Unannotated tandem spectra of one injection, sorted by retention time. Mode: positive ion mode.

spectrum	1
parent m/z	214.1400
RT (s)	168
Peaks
71.1018 | 0.168
150.1388 | 1.000
END

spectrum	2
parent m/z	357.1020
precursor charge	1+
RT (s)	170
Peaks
128.9541 | 0.237
164.9212 | 0.081
173.0386 | 0.041
181.0843 | 0.041
185.2015 | 0.036
186.9133 | 0.145
193.0953 | 1.000
197.0792 | 0.066
215.0779 | 0.399
220.1580 | 0.038
248.2477 | 0.038
266.9595 | 0.037
269.1348 | 0.036
274.9118 | 0.092
275.0887 | 0.066
281.2942 | 0.042
329.0538 | 0.053
352.0505 | 0.036
END

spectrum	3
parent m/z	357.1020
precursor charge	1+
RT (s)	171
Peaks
186.8999 | 0.060
193.0510 | 1.000
215.0184 | 0.061
225.1497 | 0.026
269.1360 | 0.028
275.0996 | 0.037
282.1487 | 0.022
283.1108 | 0.027
297.0716 | 0.180
325.1720 | 0.022
339.1728 | 0.061
340.1643 | 0.030
END

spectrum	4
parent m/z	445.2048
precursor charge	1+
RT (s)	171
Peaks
128.9126 | 0.100
181.0058 | 0.108
193.1183 | 0.171
215.0980 | 0.261
253.2268 | 0.120
255.2148 | 0.116
275.0952 | 0.955
311.2177 | 0.110
313.2261 | 0.259
357.2758 | 0.161
361.0754 | 0.282
363.1095 | 1.000
371.3181 | 0.171
385.0703 | 0.402
389.1475 | 0.232
400.9847 | 0.173
427.2727 | 0.724
429.2096 | 0.395
END

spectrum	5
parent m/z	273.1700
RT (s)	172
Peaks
114.0665 | 0.010
133.0835 | 0.212
133.1065 | 0.006
174.1495 | 0.029
175.1528 | 0.006
215.0782 | 0.005
273.1683 | 1.000
END

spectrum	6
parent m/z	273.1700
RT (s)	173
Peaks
86.0875 | 0.033
87.1124 | 0.024
126.0969 | 0.024
133.0595 | 1.000
155.1992 | 0.028
171.1311 | 0.028
174.1469 | 0.065
175.1563 | 0.026
191.0860 | 0.028
199.2074 | 0.026
213.1194 | 0.031
215.1002 | 0.065
227.2569 | 0.322
231.1911 | 0.034
241.1192 | 0.081
245.0667 | 0.054
255.2466 | 0.586
256.0864 | 0.032
END

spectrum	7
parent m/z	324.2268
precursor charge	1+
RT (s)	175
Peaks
221.1592 | 0.021
249.1703 | 1.000
264.2202 | 0.021
265.1969 | 0.025
292.2489 | 0.020
306.1737 | 0.099
307.1349 | 0.079
END

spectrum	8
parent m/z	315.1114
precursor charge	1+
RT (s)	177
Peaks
121.0647 | 0.070
128.9552 | 0.034
164.9293 | 0.035
182.0637 | 0.039
187.1127 | 0.273
219.0380 | 0.041
226.0740 | 0.045
229.0975 | 0.061
241.0979 | 0.587
255.1138 | 0.816
255.1595 | 0.090
268.0869 | 0.034
269.1924 | 0.067
283.0106 | 0.120
283.1087 | 1.000
287.2003 | 0.040
297.1521 | 0.052
297.1866 | 0.135
END

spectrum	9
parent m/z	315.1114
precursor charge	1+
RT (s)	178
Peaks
183.1204 | 0.040
187.1014 | 0.166
209.1724 | 0.063
215.1168 | 0.049
217.2496 | 0.048
227.1382 | 0.061
241.2026 | 0.041
245.1931 | 0.041
255.1913 | 0.251
269.2560 | 0.117
272.1844 | 0.036
273.3060 | 0.093
279.1843 | 0.037
283.0606 | 1.000
287.2348 | 0.055
296.3296 | 0.040
297.1519 | 0.449
298.1493 | 0.069
END

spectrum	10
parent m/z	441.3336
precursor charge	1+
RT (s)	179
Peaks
102.0836 | 0.188
184.1334 | 0.509
258.2140 | 0.079
301.1795 | 0.119
302.1481 | 0.133
311.0866 | 0.024
341.2202 | 1.000
353.1603 | 0.028
380.2953 | 0.042
381.1616 | 0.036
383.2223 | 0.032
423.2060 | 0.096
END

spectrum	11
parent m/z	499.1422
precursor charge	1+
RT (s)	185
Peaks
189.0317 | 0.148
198.9928 | 0.130
213.0086 | 0.192
245.0946 | 0.195
331.0869 | 0.053
387.0170 | 0.293
387.1509 | 0.024
443.0798 | 1.000
499.1422 | 0.123
END

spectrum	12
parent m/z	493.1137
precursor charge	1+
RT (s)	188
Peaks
323.0600 | 0.176
375.3742 | 0.142
391.2004 | 0.463
405.1238 | 0.153
408.1830 | 0.151
411.1879 | 0.154
417.2934 | 0.143
433.1670 | 0.567
434.2587 | 0.159
435.1531 | 0.317
437.2702 | 0.259
446.2945 | 0.184
449.1606 | 0.262
457.1433 | 0.147
461.2374 | 0.236
474.4783 | 0.402
475.3557 | 1.000
476.2529 | 0.185
END

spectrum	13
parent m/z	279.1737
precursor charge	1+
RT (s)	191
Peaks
146.0239 | 1.000
149.0680 | 0.066
174.1212 | 0.365
205.0713 | 0.284
261.1199 | 0.092
END

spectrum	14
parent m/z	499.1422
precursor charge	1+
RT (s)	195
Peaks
189.0316 | 0.211
198.9927 | 0.186
213.0084 | 0.057
245.0944 | 0.309
387.0168 | 0.319
443.0796 | 1.000
499.1416 | 0.088
END

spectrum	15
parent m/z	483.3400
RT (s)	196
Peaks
102.0914 | 0.030
184.1701 | 0.427
285.1815 | 0.040
385.2708 | 1.000
END

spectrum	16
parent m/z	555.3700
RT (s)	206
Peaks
166.1548 | 0.033
216.0997 | 0.173
298.2078 | 0.670
341.2457 | 0.194
416.3094 | 0.022
423.3226 | 1.000
495.1508 | 0.020
537.1912 | 0.030
END

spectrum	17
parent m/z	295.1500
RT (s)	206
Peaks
162.0411 | 1.000
174.1497 | 0.021
207.0998 | 0.038
264.0803 | 0.021
277.1786 | 0.020
277.2167 | 0.065
295.1505 | 0.197
END

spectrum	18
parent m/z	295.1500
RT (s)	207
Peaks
123.1346 | 0.057
137.1768 | 0.031
162.0451 | 1.000
167.1288 | 0.023
169.1028 | 0.023
180.9979 | 0.023
207.1832 | 0.031
217.1152 | 0.023
221.1077 | 0.031
235.1121 | 0.082
237.1451 | 0.072
249.1693 | 0.072
253.1892 | 0.039
259.2185 | 0.096
263.1700 | 0.073
267.2531 | 0.046
277.1797 | 0.726
278.1977 | 0.027
END

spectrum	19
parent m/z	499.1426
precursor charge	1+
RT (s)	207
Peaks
189.0317 | 0.258
198.9929 | 0.203
245.0946 | 0.350
387.0172 | 0.319
443.0799 | 1.000
499.1425 | 0.086
END

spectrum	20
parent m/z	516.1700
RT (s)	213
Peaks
357.9761 | 0.028
431.1683 | 0.021
453.2975 | 0.023
456.1382 | 0.045
457.1327 | 0.057
458.1710 | 0.035
463.3891 | 0.048
469.5196 | 0.037
471.2765 | 0.040
476.4955 | 0.034
481.3461 | 0.039
484.2917 | 0.033
498.2465 | 0.118
499.1605 | 1.000
499.8152 | 0.060
505.1002 | 0.034
507.6123 | 0.089
510.8671 | 0.072
END

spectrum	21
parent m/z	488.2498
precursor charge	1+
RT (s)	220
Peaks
123.0675 | 0.028
216.1165 | 0.313
274.1618 | 0.387
298.2674 | 0.029
356.2643 | 0.025
359.3058 | 0.020
411.2776 | 0.071
412.3261 | 0.026
440.1737 | 0.128
453.2615 | 0.032
469.3860 | 0.027
470.4795 | 0.081
471.3626 | 1.000
482.2082 | 0.496
488.2433 | 0.217
END

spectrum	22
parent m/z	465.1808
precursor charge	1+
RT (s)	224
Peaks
331.1596 | 0.042
377.1234 | 0.031
387.1723 | 0.611
387.7961 | 0.022
408.2990 | 0.039
409.1220 | 0.410
433.1376 | 1.000
433.7545 | 0.029
447.1359 | 0.031
END

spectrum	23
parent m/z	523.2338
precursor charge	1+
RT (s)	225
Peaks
295.0851 | 0.065
391.3040 | 0.052
393.1895 | 0.052
425.0605 | 0.074
435.2586 | 0.124
444.4075 | 0.096
449.1393 | 0.110
458.8345 | 0.231
463.2322 | 0.474
465.1500 | 1.000
466.0034 | 0.066
477.2581 | 0.053
478.8737 | 0.071
487.2424 | 0.106
504.6003 | 0.077
505.3447 | 0.411
506.2693 | 0.499
514.7917 | 0.150
END

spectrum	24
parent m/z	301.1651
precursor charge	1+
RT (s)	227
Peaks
155.1406 | 0.045
171.1609 | 0.038
209.2258 | 0.055
213.1710 | 0.108
215.0699 | 0.053
227.1997 | 0.098
231.1598 | 0.055
240.2867 | 0.146
241.2290 | 0.150
243.1856 | 0.101
245.1287 | 0.118
255.2945 | 0.205
257.3256 | 0.063
259.1505 | 0.147
269.2701 | 0.084
273.3331 | 0.128
283.1885 | 1.000
284.1579 | 0.119
END

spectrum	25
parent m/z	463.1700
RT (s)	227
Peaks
275.0089 | 0.173
351.0402 | 0.193
407.1031 | 1.000
463.1676 | 0.478
END

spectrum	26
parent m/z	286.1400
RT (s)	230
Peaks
147.1104 | 0.053
183.2357 | 0.031
201.0626 | 1.000
268.1763 | 0.023
269.1620 | 0.031
END

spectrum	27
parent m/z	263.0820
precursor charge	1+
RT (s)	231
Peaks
111.1019 | 0.014
146.1797 | 0.024
147.1909 | 0.018
148.1137 | 0.027
167.2107 | 0.038
177.1946 | 0.016
187.2298 | 0.017
189.2071 | 0.021
193.1341 | 0.015
203.2211 | 0.027
205.1224 | 0.017
207.2261 | 0.030
221.1544 | 0.013
227.2761 | 0.015
231.1714 | 0.018
235.2412 | 0.026
245.1695 | 0.325
263.0808 | 1.000
END

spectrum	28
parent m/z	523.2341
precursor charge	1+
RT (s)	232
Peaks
276.9868 | 0.038
307.2119 | 0.033
353.1353 | 0.039
423.3087 | 0.037
425.1979 | 0.034
435.1701 | 0.036
444.1871 | 0.046
458.7950 | 0.090
461.2731 | 0.058
463.2630 | 0.276
465.1757 | 1.000
479.1316 | 0.063
487.2963 | 0.035
504.4244 | 0.080
505.3113 | 0.299
506.1993 | 0.395
514.1169 | 0.063
515.0092 | 0.227
END

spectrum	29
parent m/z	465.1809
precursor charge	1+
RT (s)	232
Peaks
331.1258 | 0.038
377.0870 | 0.028
387.2017 | 0.621
408.2503 | 0.035
409.1526 | 0.357
433.1543 | 1.000
END

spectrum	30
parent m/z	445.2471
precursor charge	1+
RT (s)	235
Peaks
126.8399 | 0.114
193.2388 | 0.122
278.2338 | 0.112
306.7604 | 0.151
316.1827 | 0.337
341.0185 | 0.183
421.1065 | 0.141
445.2416 | 1.000
END

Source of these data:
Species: Homo sapiens
Mass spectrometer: LTQ Velos ETD
Preparation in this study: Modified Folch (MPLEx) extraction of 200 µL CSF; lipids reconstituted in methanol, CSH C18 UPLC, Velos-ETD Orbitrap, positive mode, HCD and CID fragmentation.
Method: lipidomics LC-MS/MS positive mode
Clinical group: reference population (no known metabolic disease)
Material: cerebrospinal fluid
Data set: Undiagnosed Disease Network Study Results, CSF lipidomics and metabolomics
